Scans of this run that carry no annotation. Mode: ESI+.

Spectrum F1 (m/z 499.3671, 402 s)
++++ (above 50% of base peak)	469.3675,451.2732,433.2615
+++ (15-50%)	497.3521,415.2482,184.0734
++ (4-15%)	470.3665,451.2239,434.2634,397.2419,341.1448,333.2470,253.1391,197.0805,156.0088,151.0741,127.0401,123.0432,104.1092,100.0747,98.9731
+ (below 4%)	413.3012,279.1511,253.0734,220.1445,185.0717,174.0715,162.1140

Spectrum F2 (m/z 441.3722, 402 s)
++++ (above 50% of base peak)	382.3310,175.1189,158.0909
+++ (15-50%)	381.2657,213.1647,199.1509,189.1647,175.1492,171.1211,165.0892,159.1138,149.0967,145.0998,116.0690,116.0554,115.0850,112.0869,109.1000
++ (4-15%)	435.2952,407.3394,383.3326,381.3458,233.1938,229.1901,163.1496,147.1143,133.1003,121.0686

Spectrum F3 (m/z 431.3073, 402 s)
++++ (above 50% of base peak)	429.3184,299.2356,273.2220,255.2083,151.0739,149.0946
+++ (15-50%)	413.3071,395.2948,300.2378,287.2018,281.2276,271.2022,213.1658,201.1616,199.1449,191.1048,188.1513,187.1454,179.0365,175.1473,173.1323,161.1303,159.1172,149.1334,147.1154,145.1018,134.1025,133.0982

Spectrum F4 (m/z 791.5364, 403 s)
++++ (above 50% of base peak)	451.2726,433.2620
+++ (15-50%)	452.2742,415.2473
++ (4-15%)	474.2823,453.2768,434.2656,431.3072,416.2558,399.2860,359.2893,184.0674,123.1168
+ (below 4%)	756.5257,456.2700,455.3065,452.2085,451.2033,445.2792,435.2616,415.2032,400.2844,398.2437,397.2401,383.1537,357.2766,209.1202,109.1042

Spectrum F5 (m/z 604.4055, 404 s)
++++ (above 50% of base peak)	229.1524,156.0469
+++ (15-50%)	433.2602,415.2453,332.1639,201.0678,184.0412,173.0713
++ (4-15%)	397.2397,381.2961,359.2939,357.2874,315.1329,287.1545,269.1263,252.9196,230.1592,202.0728,195.1377,186.0324,185.0459,181.0823,163.1480,161.1347,157.0480,121.1006,119.0861,81.0695

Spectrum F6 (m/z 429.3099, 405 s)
++++ (above 50% of base peak)	287.1989,281.2236,161.1307,151.0755,149.0960
+++ (15-50%)	413.3058,411.2943,395.2935,299.2381,289.2138,269.1877,255.2076,251.1772,191.1036,187.1458,185.1330,175.1107,173.1314,173.0976,171.1181,159.1167,147.1145,145.1000,133.0976,121.0993,115.0362,105.0679,95.0853

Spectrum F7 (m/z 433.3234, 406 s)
++++ (above 50% of base peak)	273.2203,255.2093
+++ (15-50%)	415.3188,274.2258,256.2141,161.1325,147.1159
++ (4-15%)	289.2150,287.2009,271.2080,269.1901,257.2159,253.1939,251.1789,213.1669,187.1453,185.1315,173.1335,162.1385,159.1170,151.0761,149.1311,145.0999,133.0999,131.0843,121.1005,119.0832,113.0585

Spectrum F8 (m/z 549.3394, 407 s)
++++ (above 50% of base peak)	257.1642
+++ (15-50%)	258.1684
++ (4-15%)	229.1668,180.1017
+ (below 4%)	547.3607,427.3217,424.2493,423.2458,422.2404,363.2133,342.3067,333.1690,300.1855,267.1230,259.1725,256.1563,255.1465,255.1162,241.1312,184.0715,181.1024,180.0581,150.9997,146.9845,139.0985,120.0445,111.0510

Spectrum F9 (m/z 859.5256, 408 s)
++++ (above 50% of base peak)	429.2957,413.3725,407.2532
+++ (15-50%)	505.4178,470.3378,438.1905,437.1918,314.2791,285.1574,274.2283,242.0767,196.0675

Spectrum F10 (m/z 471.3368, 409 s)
++++ (above 50% of base peak)	471.3438
+++ (15-50%)	321.2770
++ (4-15%)	253.1472,225.1658,215.1856,209.0721,165.0828,147.1153,119.0985,109.1000,107.0882,81.0708
+ (below 4%)	80.9464

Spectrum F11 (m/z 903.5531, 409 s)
++++ (above 50% of base peak)	903.5640
++ (4-15%)	471.3443
+ (below 4%)	901.6533,899.5734,601.3707,499.3788,472.3414,470.3455,469.2318,457.3333,457.2043,455.3085,453.3366,445.2494,429.3017,341.3056,321.9554,215.0930,155.0695,131.0758,82.9428

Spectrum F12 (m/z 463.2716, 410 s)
++++ (above 50% of base peak)	149.0939
+++ (15-50%)	203.1058,189.1291,165.0907,151.0783
++ (4-15%)	376.1974,321.1170,292.2978,287.1476,279.1739,239.1814,238.0662,219.1419,215.0898,204.9742,199.0980,192.1336,191.1051,190.1649,187.1565,184.0996,178.1328,169.0853,166.0959,147.0837,121.0972,91.0466,82.0634

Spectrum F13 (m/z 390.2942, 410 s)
++++ (above 50% of base peak)	123.0427
+++ (15-50%)	349.3073,317.1725,301.0628,299.1874,225.0441,223.0645,199.1431,190.9621,137.0985,137.0573,86.0907
++ (4-15%)	301.2129,146.1055,123.0167

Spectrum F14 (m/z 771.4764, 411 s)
++++ (above 50% of base peak)	520.3816,473.3495,473.2844,471.3403,397.2658,167.0671,165.0921
+++ (15-50%)	769.5184,695.4344,608.3112,523.2876,491.3136,457.3508,415.2648,321.1607,316.0746,265.1384,249.1510,231.1903,185.0927,184.0706,173.1138,123.0439,95.0480

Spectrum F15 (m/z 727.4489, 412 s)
++++ (above 50% of base peak)	724.4380,632.4692,566.3414,407.1754,308.1213,263.2128,202.1055,197.0773,108.0881

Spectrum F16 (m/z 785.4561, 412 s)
++++ (above 50% of base peak)	785.4668
+ (below 4%)	429.3160,369.1896,357.2372,353.1923,335.1853,325.1608,296.0854,184.0701,175.0790,109.1028

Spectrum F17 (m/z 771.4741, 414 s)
++++ (above 50% of base peak)	771.4855
+++ (15-50%)	397.2704
++ (4-15%)	398.2760
+ (below 4%)	769.4706,715.4998,608.4170,449.2601,431.2525,397.1945,360.2995,359.2886,358.2756,357.2786,357.2356,341.2925,315.1205,249.1827,155.0709

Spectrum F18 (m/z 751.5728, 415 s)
++++ (above 50% of base peak)	357.2785
+++ (15-50%)	375.2884,358.2825,339.2686
++ (4-15%)	376.2943,359.2895,340.2725,321.2579,229.1586,207.1369,195.1370,175.1469,161.1309,149.1315,135.1163
+ (below 4%)	341.2811,275.1995,247.1705,243.2103,235.1698,221.1527,219.1740,215.1789,209.1539,181.1215,163.1467,147.1158,109.1000

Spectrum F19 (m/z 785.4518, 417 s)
++++ (above 50% of base peak)	449.2596,431.2467
+++ (15-50%)	450.2620,413.2341
++ (4-15%)	727.4573,455.3132,432.2458,398.2730,397.2682,357.2809,184.0735
+ (below 4%)	729.4564,487.3397,472.2743,454.2687,451.2701,447.2214,414.2377,411.2586,409.2520,339.2762

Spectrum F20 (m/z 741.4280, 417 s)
++++ (above 50% of base peak)	683.4400
+++ (15-50%)	684.4366,447.2246,357.2733

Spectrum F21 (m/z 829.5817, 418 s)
++++ (above 50% of base peak)	455.3118
+++ (15-50%)	456.3185
++ (4-15%)	457.3167,455.2329,397.2698
+ (below 4%)	496.3349,457.2282,449.2532,439.1977,398.2724

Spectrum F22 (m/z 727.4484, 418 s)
++++ (above 50% of base peak)	727.4591
+ (below 4%)	725.4291,467.3683,429.2996,427.3227,357.2749,355.1808,353.2576,353.1526,337.1819,291.2170,205.1217,199.1223,169.0266,155.1084,141.0499,133.0846

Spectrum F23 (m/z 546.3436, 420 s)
++++ (above 50% of base peak)	487.2790
+++ (15-50%)	488.2852,341.3023,146.9808,104.1061
++ (4-15%)	489.2875,443.2518,342.3067,184.0730
+ (below 4%)	507.3573,506.3708,506.2912,487.2024,478.2338,477.2228,465.2390,363.2929,343.3067,291.2405,285.2811,254.9796,216.9770,198.9657,185.0759,177.0559,176.9895,105.1098,86.0949

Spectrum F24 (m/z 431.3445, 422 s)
++++ (above 50% of base peak)	191.1058,151.0742
+++ (15-50%)	205.1231,177.0898
++ (4-15%)	273.2196,255.2102,192.1078,184.0712,165.0877,152.0790,123.0783
+ (below 4%)	339.2158,289.2142,256.2130,219.1333,217.1228,206.1237,203.1084,176.0834,173.0910,161.1355,159.0766,153.0714,149.0933,147.1157,145.1021,137.1291,95.0831

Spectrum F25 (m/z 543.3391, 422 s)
++++ (above 50% of base peak)	487.2791,104.1058
+++ (15-50%)	341.3043,184.0725
++ (4-15%)	541.3290,506.3582,506.2973,247.2076,198.9646,165.0912,146.9806,125.0002,105.1096,103.0356
+ (below 4%)	503.2447,488.2761,477.2314,443.2674,256.2604,240.0974,217.1142,216.9780,211.0729,193.1239,141.1622,121.0634,95.0819,86.0956

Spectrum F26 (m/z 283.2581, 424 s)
++++ (above 50% of base peak)	149.1319,135.1155,121.0995,107.0839,95.0832,93.0681
+++ (15-50%)	247.2423,163.1472,153.1257,139.1112,125.0943,123.1160,111.0792,109.0999,97.1003,97.0627,91.0528,81.0689
++ (4-15%)	195.1729,191.1788,181.1603,177.1620,150.1360,111.1152,105.0692,98.0675,94.0700,79.0518

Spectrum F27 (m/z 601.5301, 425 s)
++++ (above 50% of base peak)	283.2627,265.2522,247.2415
+++ (15-50%)	266.2557,248.2457,181.1580,177.1630,163.1475,153.1264,149.1316,135.1156
++ (4-15%)	284.2664,227.2001,213.1845,209.1895,205.1946,199.1689,195.1741,191.1789,185.1530,171.1374,167.1419,157.1217,143.1058,139.1106,125.0948,121.0998,109.0999

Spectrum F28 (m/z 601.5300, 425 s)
++++ (above 50% of base peak)	283.2628,265.2522,247.2419
+++ (15-50%)	266.2559,181.1580,177.1629,163.1475,153.1268,149.1317,139.1107,135.1156
++ (4-15%)	284.2664,248.2451,227.2002,213.1849,209.1898,199.1685,195.1740,191.1785,185.1529,171.1372,167.1423,157.1219,125.0950,121.1000,111.1156,109.0997,97.0999

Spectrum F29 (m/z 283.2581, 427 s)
++++ (above 50% of base peak)	135.1152,121.0998,107.0840,95.0837,93.0684
+++ (15-50%)	163.1485,149.1313,139.1102,111.0792,109.1000,97.0990,97.0630,91.0527
++ (4-15%)	247.2411,205.1953,191.1776,181.1575,177.1632,153.1256,136.1199,125.0948,123.1151,122.1039,111.1158,108.0881,105.0686,81.0675,79.0525

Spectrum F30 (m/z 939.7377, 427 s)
++++ (above 50% of base peak)	639.4866
+++ (15-50%)	640.4901,357.2309,339.2203
++ (4-15%)	641.4915,375.2414,358.2344
+ (below 4%)	380.2482,376.2454,340.2235

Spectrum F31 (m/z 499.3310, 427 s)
++++ (above 50% of base peak)	481.3282,335.2551
+++ (15-50%)	482.3324,336.2568
++ (4-15%)	497.3619,483.3297,480.3194,317.2428,187.0757
+ (below 4%)	497.3242,481.1497,479.3042,351.2271,342.3069,341.2975,337.2595,318.2512,293.2129,265.1723,197.0793,195.0985,186.0652,165.0886,155.0127,137.0567,119.0841

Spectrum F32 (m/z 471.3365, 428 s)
++++ (above 50% of base peak)	471.3434
+++ (15-50%)	339.2183,321.2762
++ (4-15%)	358.2336,357.2307,340.2259,322.2780,321.2110,165.0885
+ (below 4%)	375.2460,343.2099,322.2164,318.2483,289.2177,213.0926,209.1541,195.1607,191.1771,183.1213,177.0565,173.0588,151.0726,135.1171,107.0865,105.0705,97.0993,97.0615,95.0839

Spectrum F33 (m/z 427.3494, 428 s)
++++ (above 50% of base peak)	165.0902
+++ (15-50%)	205.1218
++ (4-15%)	339.2211,166.0928,137.0954
+ (below 4%)	357.2357,340.2233,321.2059,206.1255,203.1067,191.1042,189.1298,189.0905,179.1064,177.0912,167.0955,163.0747,151.0734,149.0935,145.1016,137.1320,123.1168,109.1012,95.0829

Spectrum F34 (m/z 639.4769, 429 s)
++++ (above 50% of base peak)	357.2313,339.2198
+++ (15-50%)	375.2419,358.2348,340.2249
++ (4-15%)	639.4856,321.2097
+ (below 4%)	380.2444,376.2442,362.2354,359.2357,341.2230,339.1283,337.1247,322.2174

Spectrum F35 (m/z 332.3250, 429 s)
++++ (above 50% of base peak)	240.2687
+++ (15-50%)	332.3291,241.2715,91.0530
++ (4-15%)	203.1070,119.0815,92.0565
+ (below 4%)	240.2113,236.8741,214.9403,212.2361,204.1287,164.0754

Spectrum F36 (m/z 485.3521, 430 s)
++++ (above 50% of base peak)	321.2744
+++ (15-50%)	483.4003,483.3365,483.2980,426.3568,423.3270,357.2339,327.2484,322.2796,293.1483,291.2165,281.0949,225.0677,221.1520,217.1534,209.0800,191.1824,187.0355,177.0935,165.0836,159.1121,149.0648,133.1004,123.0379,121.0975,116.0724,109.1013,95.0860

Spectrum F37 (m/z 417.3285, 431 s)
++++ (above 50% of base peak)	137.0588
++ (4-15%)	207.1022,205.1225,203.1037,191.1041,189.0907,177.0886,165.0887,138.0630
+ (below 4%)	357.2268,340.2216,339.2190,321.2104,217.1207,201.1637,175.1110,175.0735,166.0993,163.0731,161.1279,161.0960,151.0756,135.1158,123.1139,121.0642,109.0984,109.0625,107.0832

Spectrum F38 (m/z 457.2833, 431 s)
++++ (above 50% of base peak)	165.0897
++ (4-15%)	455.3021,357.2276,339.2182,321.2751,205.1205,189.1662,175.1502,166.0941,165.0479,149.0958,137.1311,137.0905,133.0994,107.0840
+ (below 4%)	309.1695,301.2455,283.2514,215.1754,203.1049,189.1368,182.1231,173.1312,159.1136,147.1147,144.1030,135.1177,123.1149

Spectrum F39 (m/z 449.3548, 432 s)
++++ (above 50% of base peak)	191.1049,151.0748
+++ (15-50%)	339.2890,205.1214,177.0896,152.0787
++ (4-15%)	430.3400,192.1097,178.0911,169.0326,165.0892,151.1082,149.0939,139.0737,137.0581,135.0754,123.0824,111.1149,95.0869
+ (below 4%)	431.3409,355.1914,265.2502,199.1501,193.1281,173.1124,164.0843,163.0836,131.0830

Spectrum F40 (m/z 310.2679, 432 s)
++++ (above 50% of base peak)	292.2630
+++ (15-50%)	293.2650,264.2683,110.0585
++ (4-15%)	250.2615,250.2108,224.1216,222.1836,123.1115,122.0595,111.0649,109.0537,98.0548
+ (below 4%)	184.0239,167.1082,137.0945,113.0624

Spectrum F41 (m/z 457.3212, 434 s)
++++ (above 50% of base peak)	457.3269
+++ (15-50%)	165.0899
++ (4-15%)	455.3430,321.2774,271.2039,149.0946
+ (below 4%)	455.2906,339.2303,327.2228,322.2770,253.1907,229.1898,229.0370,203.1046,199.0720,195.0808,177.0895,175.1509,166.0954,165.0604,159.1143,149.1274,149.0075,147.1133,137.0935,131.0881,111.0693,105.0695

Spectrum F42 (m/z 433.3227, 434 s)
++++ (above 50% of base peak)	289.2155,161.1319
+++ (15-50%)	290.2177,271.2054,253.1942,177.0896
++ (4-15%)	272.2065,254.1978,201.1613,179.1083,178.0951,162.1355,159.1150,150.0685,149.1275,147.1153,133.1029,119.0845,105.0680
+ (below 4%)	243.2101,197.1312,175.0706,173.1317,163.1152,151.0737,149.0965,145.0973,109.0999

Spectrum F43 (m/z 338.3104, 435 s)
++++ (above 50% of base peak)	268.2999
+++ (15-50%)	338.3138,269.3026
+ (below 4%)	323.1968,321.2087,311.3322,310.3197,296.3027,270.2993,255.2914,254.2877,193.1206,174.9909,116.9841,114.0652,109.0988,102.9659

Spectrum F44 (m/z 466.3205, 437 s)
++++ (above 50% of base peak)	294.3152
+++ (15-50%)	312.3282,295.3168,165.0910
++ (4-15%)	464.3038,463.3029,448.3171,392.2946,313.3312,155.0071,149.0949
+ (below 4%)	466.3259,296.3219,215.0933,195.0998,193.1614,191.1792,189.1238,177.1591,167.1058,166.0943,165.0613,159.1218,139.0713,135.1165,123.1156,109.0996,98.9832

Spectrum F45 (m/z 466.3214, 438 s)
++++ (above 50% of base peak)	294.3145
+++ (15-50%)	312.3249,295.3177
++ (4-15%)	392.2889,313.3289,165.0889,155.0100
+ (below 4%)	463.3105,448.3190,393.2893,296.3221,166.0931,151.0725,98.9833

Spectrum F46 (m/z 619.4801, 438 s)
++++ (above 50% of base peak)	540.0062,321.2396
+++ (15-50%)	558.0161,477.9886,475.9925,455.9888,393.9704
++ (4-15%)	541.0110,457.9813,415.9736,413.9776,373.9631,351.9594,333.9470,331.9538,322.2434,289.9449
+ (below 4%)	395.9671,353.9570,352.9442,329.9562,311.9470,291.9354,290.9280,287.9482,274.9321,269.9385,125.9900

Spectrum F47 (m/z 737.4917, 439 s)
++++ (above 50% of base peak)	321.2368,187.0381
+++ (15-50%)	735.4599,496.3910,441.3315,441.2663,439.3197,438.2115,437.3403,437.2629,437.1984,436.3427,419.1168,365.1901,339.2095,307.1533,299.2535,137.0874,123.0424

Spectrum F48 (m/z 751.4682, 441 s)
++++ (above 50% of base peak)	576.4186,505.3046,412.2242,357.2371,321.2382,311.2989,279.1916,278.1829,165.0895

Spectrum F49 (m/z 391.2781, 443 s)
++++ (above 50% of base peak)	177.0906,137.0585
+++ (15-50%)	191.1043,165.0903
++ (4-15%)	189.0884,178.0952,163.0748,151.0747,138.0621,109.0641
+ (below 4%)	373.2734,371.2619,205.1210,203.1045,192.1066,175.1088,175.0710,166.0973,164.0785,152.0757,149.0957,149.0682,149.0240,147.1123,137.0932,121.0648,109.0988,95.0844

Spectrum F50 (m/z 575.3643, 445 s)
++++ (above 50% of base peak)	517.3745
+++ (15-50%)	518.3727
++ (4-15%)	573.3652,519.3719,518.3323,466.2511,339.2186,323.1312,284.2010,277.2142,259.0469,211.0905,197.0364,175.1080,145.0969

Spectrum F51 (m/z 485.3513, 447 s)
++++ (above 50% of base peak)	485.3578
+++ (15-50%)	321.2760
++ (4-15%)	322.2794
+ (below 4%)	483.3680,483.3118,453.2356,429.3231,355.2137,323.2915,321.2055,309.1443,269.1104,241.0141,229.0740,223.0942,215.1805,205.1164,195.0604,187.1452,187.0653,187.0316,186.0530,171.1195,165.0927,162.9937,159.1138,147.1098,123.1141

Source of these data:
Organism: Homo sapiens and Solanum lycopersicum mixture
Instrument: maXis
This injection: serum percent: 25; extract: 70/30 methanol/water, SPE Oasis HLB; material: mixture of human serum (NIST SRM 1950), human fecal extracts and tomato seedling extract
Project: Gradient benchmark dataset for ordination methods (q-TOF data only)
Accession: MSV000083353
